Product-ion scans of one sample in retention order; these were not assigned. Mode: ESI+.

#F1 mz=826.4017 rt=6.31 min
m/z|Abundance
826.398|100
184.074|23
353.266|14
210.039|12
417.338|10
400.343|7
399.322|7
425.344|6
483.346|6
417.291|6

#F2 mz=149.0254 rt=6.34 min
m/z|Abundance
121.032|100
149.026|96
122.036|15
111.044|5
99.044|3

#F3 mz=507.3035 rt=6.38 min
m/z|Abundance
507.303|100
505.309|11
247.205|5
121.066|4
104.111|4
495.250|4
177.113|4
184.073|3
133.088|3
407.206|3

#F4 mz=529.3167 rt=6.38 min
m/z|Abundance
529.316|100
399.322|16
238.178|11
474.345|10
445.842|9
492.357|9
436.835|8
454.845|7
437.337|6
446.343|5

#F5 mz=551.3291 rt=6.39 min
m/z|Abundance
551.335|100
549.340|9
528.383|5
247.205|4
133.090|4
177.112|3
451.230|3
184.077|3
407.211|3
121.069|2

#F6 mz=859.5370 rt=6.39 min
m/z|Abundance
859.539|100
184.076|1
857.511|1
133.090|1

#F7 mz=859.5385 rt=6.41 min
m/z|Abundance
859.539|100

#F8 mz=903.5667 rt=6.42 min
m/z|Abundance
903.567|100
184.072|1

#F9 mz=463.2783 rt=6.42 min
m/z|Abundance
461.286|100
121.067|68
247.208|43
133.088|41
145.105|40
425.313|32
407.335|32
299.237|30
407.204|28
165.093|27

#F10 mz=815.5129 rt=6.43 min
m/z|Abundance
815.513|100
184.075|2
353.259|1

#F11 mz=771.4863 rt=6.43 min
m/z|Abundance
771.487|100
353.266|1

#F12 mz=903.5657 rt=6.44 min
m/z|Abundance
903.566|100
369.315|2
401.341|2
133.089|1
370.308|1
483.339|1
271.206|1
419.305|1
455.317|1
469.328|1

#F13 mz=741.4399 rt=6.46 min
m/z|Abundance
741.440|100
683.432|2
684.442|1

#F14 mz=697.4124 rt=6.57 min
m/z|Abundance
697.412|100
375.247|3
639.408|3
640.409|2
184.076|1
376.257|1
695.439|1
371.152|1
649.265|1
695.382|1

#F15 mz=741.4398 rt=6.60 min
m/z|Abundance
741.442|100
375.252|2
375.214|2
184.072|1
683.426|1
739.406|1
738.517|1
340.239|1
339.237|1
469.292|1

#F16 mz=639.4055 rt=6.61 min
m/z|Abundance
639.405|100
184.072|10
315.225|2
636.417|2
331.214|1
135.088|1
264.266|1
315.143|1
301.131|1
488.337|1

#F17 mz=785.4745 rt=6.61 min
m/z|Abundance
785.479|100
184.073|52
355.200|12
327.170|5
119.050|5
185.073|5
256.092|3
356.199|3
321.233|3
309.168|3

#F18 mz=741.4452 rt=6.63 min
m/z|Abundance
741.446|100
184.072|4
399.216|4
313.181|2
683.429|2
375.238|2
739.339|2
739.439|1
365.251|1
376.251|1

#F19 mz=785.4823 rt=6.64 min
m/z|Abundance
184.075|100
355.201|9
185.074|8
309.168|5
327.163|5
256.099|3
783.512|3
783.477|3
427.359|3
321.244|3

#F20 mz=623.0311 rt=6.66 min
m/z|Abundance
623.034|100
540.006|39
621.364|26
477.989|12
558.017|10
476.001|7
184.074|7
194.121|7
443.247|6
283.021|6

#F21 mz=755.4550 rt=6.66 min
m/z|Abundance
755.460|100
184.072|13
753.433|8
389.262|3
427.311|3
673.456|3
351.258|3
184.033|3
752.460|2
376.221|2

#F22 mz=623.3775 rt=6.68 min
m/z|Abundance
623.378|100
540.005|58
477.986|23
558.016|21
393.972|15
475.992|13
621.360|13
455.985|10
415.971|9
413.974|9

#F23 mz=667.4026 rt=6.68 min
m/z|Abundance
667.402|100
665.389|16
184.073|9
389.268|5
337.232|5
609.396|3
610.409|3
351.247|3
664.366|2
665.295|2

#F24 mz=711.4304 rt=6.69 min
m/z|Abundance
711.428|100
709.417|14
184.078|11
389.267|6
653.415|5
345.243|4
399.212|4
377.209|3
346.229|3
393.260|2

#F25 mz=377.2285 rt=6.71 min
m/z|Abundance
377.228|100
375.250|62
184.071|9
375.195|7
119.023|7
374.355|7
105.005|6
197.133|6
169.167|5
204.105|5

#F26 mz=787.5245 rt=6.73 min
m/z|Abundance
355.200|100
184.075|57
327.168|44
356.203|28
256.097|25
309.159|21
785.504|14
733.499|11
328.173|9
669.440|9

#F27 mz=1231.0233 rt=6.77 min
m/z|Abundance
369.313|100
422.360|38
370.316|29
427.316|25
423.363|12
809.663|8
810.670|5
791.654|4
351.302|4
371.321|3

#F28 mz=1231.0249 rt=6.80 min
m/z|Abundance
369.313|100
422.360|36
370.317|28
427.316|23
423.365|10
809.663|8
810.671|5
791.654|4
351.304|4
371.320|4

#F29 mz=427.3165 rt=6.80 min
m/z|Abundance
427.317|100
425.211|22
365.197|16
281.131|7
157.103|5
175.114|4
366.205|4
159.120|4
201.165|4
143.088|3

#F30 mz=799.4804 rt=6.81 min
m/z|Abundance
799.481|100
184.074|2
395.265|1

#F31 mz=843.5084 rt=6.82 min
m/z|Abundance
843.507|100
427.315|7
369.309|3
397.308|3
437.295|2
439.311|2
355.261|2
184.077|2
379.300|2
428.317|2

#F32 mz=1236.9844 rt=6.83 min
m/z|Abundance
427.316|100
428.320|29
369.313|18
370.317|14
831.645|11
445.328|8
832.648|6
422.361|6
429.322|5
423.366|4

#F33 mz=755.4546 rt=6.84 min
m/z|Abundance
755.455|100
351.247|1
184.075|1
353.263|1

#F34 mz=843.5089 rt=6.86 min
m/z|Abundance
843.509|100
369.310|24
405.292|18
351.304|9
427.313|8
387.281|6
379.298|6
257.229|5
370.316|5
184.074|4

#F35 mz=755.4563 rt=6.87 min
m/z|Abundance
755.456|100
351.245|3
184.074|1
427.314|1
349.228|1
341.171|1
352.257|1
349.058|1
369.312|1

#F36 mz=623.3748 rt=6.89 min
m/z|Abundance
623.375|100
540.006|3
307.223|2
477.989|1
558.016|1
537.265|1
341.170|1
393.966|1
475.994|1
455.986|1

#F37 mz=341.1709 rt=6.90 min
m/z|Abundance
245.079|100
246.082|27
341.175|20
171.006|7
245.016|7
190.007|4
115.050|4
189.072|4
220.129|4

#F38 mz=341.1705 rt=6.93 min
m/z|Abundance
245.078|100
246.082|18
171.012|4
174.054|4
149.134|4
175.153|3
189.022|3
327.179|3
245.000|2
191.183|2

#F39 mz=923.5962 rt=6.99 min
m/z|Abundance
753.590|100
771.595|90
754.591|58
789.608|51
772.602|47
735.576|47
922.016|34
736.574|33
790.615|33
807.618|33

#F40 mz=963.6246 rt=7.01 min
m/z|Abundance
379.298|100
397.307|85
415.319|41
271.205|31
361.289|28
380.296|28
398.312|25
399.319|24
417.332|22
381.312|15

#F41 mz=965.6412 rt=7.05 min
m/z|Abundance
379.296|100
397.309|94
417.336|64
415.321|41
398.312|29
361.286|28
380.301|27
399.321|26
271.204|18
381.310|16

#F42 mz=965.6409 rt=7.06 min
m/z|Abundance
397.309|100
379.297|96
417.335|60
415.319|40
380.301|31
361.286|31
399.323|30
398.311|29
813.642|27
795.631|26

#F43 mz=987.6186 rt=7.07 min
m/z|Abundance
907.669|100
908.670|66
909.677|19
889.659|19
890.669|14
475.342|10
905.646|8
987.629|5
908.483|5
891.658|4

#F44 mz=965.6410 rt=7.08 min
m/z|Abundance
379.298|100
397.308|73
417.334|47
813.639|31
380.303|31
415.319|30
795.631|29
399.323|25
361.287|25
831.651|23

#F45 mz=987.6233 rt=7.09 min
m/z|Abundance
907.664|100
908.667|60
889.653|21
909.674|17
890.661|10
475.336|8
987.629|6
907.475|4
379.302|4
910.682|4

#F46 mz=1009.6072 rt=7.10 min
m/z|Abundance
1009.607|100
908.670|4
1007.585|3
907.660|3
909.664|3
1005.611|2
892.671|1
1006.596|1
1004.582|1
989.635|1

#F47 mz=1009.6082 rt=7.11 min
m/z|Abundance
1009.605|100
908.676|4
1007.581|3
909.679|2
907.655|2
379.299|2
890.652|2
1005.589|2
891.661|1
889.673|1

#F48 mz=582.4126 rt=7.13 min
m/z|Abundance
579.351|100
580.354|63
166.089|60
381.319|36
580.439|27
363.310|27
109.105|23
255.210|21
201.164|21
253.198|16

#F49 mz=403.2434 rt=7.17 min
m/z|Abundance
403.240|100
145.106|16
173.130|11
201.165|10
163.145|9
203.181|8
215.175|8
277.101|7
401.243|7
161.136|6

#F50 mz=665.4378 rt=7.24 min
m/z|Abundance
333.240|100
334.243|27
245.078|22
355.182|16
184.076|12
334.210|9
665.435|6
356.188|6
663.479|5
367.183|4

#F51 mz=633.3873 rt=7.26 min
m/z|Abundance
439.318|100
440.318|36
333.236|34
334.246|11
264.272|9
321.240|8
231.085|7
457.333|7
325.266|6
355.183|5

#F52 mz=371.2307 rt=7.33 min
m/z|Abundance
335.251|100
184.073|28
369.296|18
123.121|12
369.265|12
336.228|11
336.259|11
119.091|10
147.118|9
161.129|9

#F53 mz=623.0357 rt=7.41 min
m/z|Abundance
540.007|100
623.033|95
558.020|39
477.988|31
475.994|24
455.986|21
393.966|20
415.973|14
541.008|13
413.977|12

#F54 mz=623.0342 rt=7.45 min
m/z|Abundance
623.036|100
540.006|89
477.985|40
558.018|27
393.971|20
475.991|20
541.009|13
455.982|13
415.968|13
413.970|11

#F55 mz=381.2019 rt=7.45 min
m/z|Abundance
189.017|100
285.109|30
379.282|9
190.024|9
159.116|8
173.136|8
147.116|7
121.103|6
265.253|6
250.250|6

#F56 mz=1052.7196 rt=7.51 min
m/z|Abundance
1052.722|100
184.080|1
475.336|1
335.256|1
111.087|1
548.157|1
169.099|1
538.300|1
559.272|1
577.272|1

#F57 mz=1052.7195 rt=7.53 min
m/z|Abundance
1052.722|100
184.075|8
421.323|3
1049.639|3
285.047|2
433.355|2
938.663|2
956.661|2
1032.637|2
104.108|2

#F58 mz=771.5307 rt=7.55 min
m/z|Abundance
355.200|100
327.169|44
356.204|25
256.096|24
309.158|23
184.076|19
328.176|10
300.118|7
381.320|5
310.161|4

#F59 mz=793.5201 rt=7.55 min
m/z|Abundance
793.516|100
184.073|53
791.477|6
185.075|5
178.081|5
790.485|3
186.062|3
313.224|3
449.319|2
405.289|2

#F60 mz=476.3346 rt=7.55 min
m/z|Abundance
276.194|100
242.120|59
320.186|33
290.213|31
288.158|29
178.084|25
274.143|21
248.162|17
277.198|15
275.149|10

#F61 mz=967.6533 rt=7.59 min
m/z|Abundance
417.334|100
399.327|92
379.299|86
397.310|64
815.661|61
381.314|46
816.666|46
418.341|35
833.648|31
833.678|31

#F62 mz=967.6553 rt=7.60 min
m/z|Abundance
417.334|100
399.320|80
815.657|60
379.297|51
418.332|47
381.308|40
816.650|35
797.645|35
833.665|31
380.298|29

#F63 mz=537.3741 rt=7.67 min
m/z|Abundance
537.375|100
225.106|46
335.257|26
285.014|15
535.347|14
225.038|13
459.348|11
535.301|11
200.945|10
355.069|9

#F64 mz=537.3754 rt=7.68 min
m/z|Abundance
537.374|100
225.113|38
335.252|20
535.324|14
225.082|12
184.074|12
355.053|11
226.117|9
311.295|8
225.057|7

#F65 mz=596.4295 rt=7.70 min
m/z|Abundance
180.104|100
381.321|23
271.206|18
147.120|16
227.178|16
173.135|14
152.071|14
181.105|13
381.292|13
255.211|13

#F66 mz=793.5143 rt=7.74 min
m/z|Abundance
793.513|100
184.075|16
185.080|1
313.204|1
313.274|1
395.211|1
349.064|1
433.361|1
431.306|1
791.551|1

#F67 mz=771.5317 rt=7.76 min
m/z|Abundance
355.200|100
327.169|44
256.096|26
356.208|20
309.160|17
381.313|13
184.074|12
328.173|9
363.304|5
190.125|5

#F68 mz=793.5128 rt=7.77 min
m/z|Abundance
793.514|100
184.075|26
427.328|3
185.077|2
428.320|2
791.552|2
429.288|2
376.164|2
429.243|2
193.107|2

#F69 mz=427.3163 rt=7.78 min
m/z|Abundance
427.317|100
385.237|13
380.230|10
109.104|8
385.194|7
425.296|6
206.202|6
281.133|5
190.995|5

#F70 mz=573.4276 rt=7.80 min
m/z|Abundance
573.430|100
184.075|6
186.128|4
142.938|4
313.215|3
125.136|3
137.050|3
121.083|3
535.224|3
535.342|3

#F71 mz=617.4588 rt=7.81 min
m/z|Abundance
617.459|100
540.015|53
455.973|24
477.987|21
335.257|17
615.354|15
301.143|15
558.027|15
615.410|14
291.938|13

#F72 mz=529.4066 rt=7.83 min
m/z|Abundance
529.405|100
461.303|12
527.352|10
107.092|10
166.076|6
340.228|6
224.074|6
264.263|5
281.203|5
457.369|5

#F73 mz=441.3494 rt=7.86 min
m/z|Abundance
441.355|100
439.318|16
184.076|11
401.279|7
439.263|7
425.327|6
149.146|6
424.314|6
407.201|6
123.085|5

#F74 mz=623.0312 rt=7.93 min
m/z|Abundance
540.004|100
623.030|84
477.987|38
558.016|27
393.968|26
475.999|20
455.986|19
415.968|16
331.954|15
413.979|14

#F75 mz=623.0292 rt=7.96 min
m/z|Abundance
540.006|100
623.031|95
477.990|36
558.014|31
393.971|24
455.988|23
475.993|21
331.955|15
413.972|15
541.010|15

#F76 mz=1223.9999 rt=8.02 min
m/z|Abundance
423.320|100
441.333|42
424.325|24
442.329|10
464.347|8
425.318|4
823.662|4
465.337|3
184.075|2
423.190|2

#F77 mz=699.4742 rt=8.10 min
m/z|Abundance
699.479|100
638.452|68
514.456|49
697.529|41
184.074|23
514.417|22
515.460|18
639.464|18
633.175|16
697.353|15

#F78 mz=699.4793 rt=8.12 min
m/z|Abundance
699.477|100
638.451|36
514.455|31
697.529|23
639.453|19
697.485|14
184.075|14
638.408|12
413.271|12
697.379|12

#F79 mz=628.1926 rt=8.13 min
m/z|Abundance
355.068|100
285.009|75
225.045|61
223.065|60
356.066|54
299.058|47
359.026|36
167.059|26
300.061|18
371.085|15

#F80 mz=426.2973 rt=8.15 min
m/z|Abundance
426.297|100
217.111|8
225.076|7
361.316|6
122.058|6
131.078|6
149.139|5

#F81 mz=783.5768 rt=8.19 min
m/z|Abundance
184.075|100
413.264|20
393.296|19
414.262|5
394.292|5
185.079|4
301.145|3
391.305|3
393.226|2
146.984|2

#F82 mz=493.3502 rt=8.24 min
m/z|Abundance
493.346|100
225.101|58
270.314|34
271.310|25
399.316|25
139.080|22
183.065|19
478.458|18
298.355|17
178.024|17

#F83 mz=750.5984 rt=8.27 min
m/z|Abundance
413.264|100
184.076|50
414.270|27
185.081|7
414.200|6
413.182|5
164.009|5
611.534|5
301.141|5
705.482|5

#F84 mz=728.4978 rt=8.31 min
m/z|Abundance
728.495|100
585.524|68
586.528|35
585.434|11
726.500|11
587.514|8
393.302|8
391.309|7
127.153|7
658.620|7

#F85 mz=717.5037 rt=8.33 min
m/z|Abundance
184.076|100
233.176|19
717.498|18
117.093|13
391.319|13
621.418|12
175.136|12
563.384|9
715.442|9
715.489|9

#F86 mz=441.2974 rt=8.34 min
m/z|Abundance
441.297|100
315.156|12
401.279|6
184.071|6
173.093|4
211.146|4
186.029|4
139.036|4
403.275|4
126.011|4

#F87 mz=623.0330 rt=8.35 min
m/z|Abundance
540.007|100
623.033|82
620.538|31
477.986|26
558.018|26
393.972|20
475.998|17
413.976|16
455.992|15
415.971|12

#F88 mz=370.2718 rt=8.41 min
m/z|Abundance
342.242|100
370.273|80
343.247|21
188.078|15
216.098|7
135.113|6
145.104|6
368.400|6
215.180|6
135.099|6

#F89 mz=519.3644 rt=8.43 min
m/z|Abundance
225.109|100
519.360|11
517.384|10
225.065|7
226.105|7
211.094|6
517.216|6
174.066|5
475.288|5
244.987|5

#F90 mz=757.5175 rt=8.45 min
m/z|Abundance
184.075|100
757.520|76
755.480|19
185.078|9
175.138|5
226.951|5
755.345|5
415.326|3
142.932|3
419.314|3

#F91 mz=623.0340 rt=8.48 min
m/z|Abundance
623.032|100
540.007|75
477.989|39
558.017|34
455.989|24
393.968|23
475.998|22
415.974|14
541.015|13
351.962|12

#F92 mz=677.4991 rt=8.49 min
m/z|Abundance
184.073|100
677.497|62
200.955|11
675.402|10
675.477|9
185.077|9
675.511|9
226.963|8
308.227|7
369.344|6

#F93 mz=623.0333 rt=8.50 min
m/z|Abundance
623.034|100
540.004|98
477.989|39
558.013|28
393.968|26
415.972|24
475.996|23
541.008|20
413.983|18
455.987|17

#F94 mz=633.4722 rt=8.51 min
m/z|Abundance
633.470|100
264.272|54
226.952|24
631.456|17
250.259|14
158.966|11
631.330|8
577.296|7
630.373|7
630.436|7

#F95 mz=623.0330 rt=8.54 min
m/z|Abundance
623.034|100
540.002|75
475.994|33
477.989|31
558.007|27
393.969|19
413.980|19
455.992|14
353.952|11
541.011|10

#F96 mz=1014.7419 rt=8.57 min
m/z|Abundance
1014.746|100
544.373|46
381.312|44
580.402|42
526.364|34
598.417|29
379.294|29
545.383|24
562.391|20
178.086|19

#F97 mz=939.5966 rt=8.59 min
m/z|Abundance
939.598|100
184.075|9
937.583|4
804.549|3
226.949|3
621.490|3
805.566|2
369.311|2
508.579|2
937.469|2

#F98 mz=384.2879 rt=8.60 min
m/z|Abundance
384.288|100
356.256|84
357.258|15
188.070|11
144.090|5
358.267|4
171.167|3
101.065|3
323.269|3
216.110|3

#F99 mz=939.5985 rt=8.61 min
m/z|Abundance
939.598|100
184.075|20
745.475|5
804.552|4
621.483|4
226.954|4
937.615|3
369.312|3
184.045|2
200.954|2

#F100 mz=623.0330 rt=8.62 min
m/z|Abundance
623.028|100
540.002|96
477.988|48
455.988|31
558.015|30
475.994|26
415.966|23
393.964|21
541.007|17
351.960|16

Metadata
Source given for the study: animalia
MS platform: maXis
Preparation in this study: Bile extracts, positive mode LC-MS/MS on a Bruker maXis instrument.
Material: bile
Method: positive mode LC-MS/MS, maXis
Data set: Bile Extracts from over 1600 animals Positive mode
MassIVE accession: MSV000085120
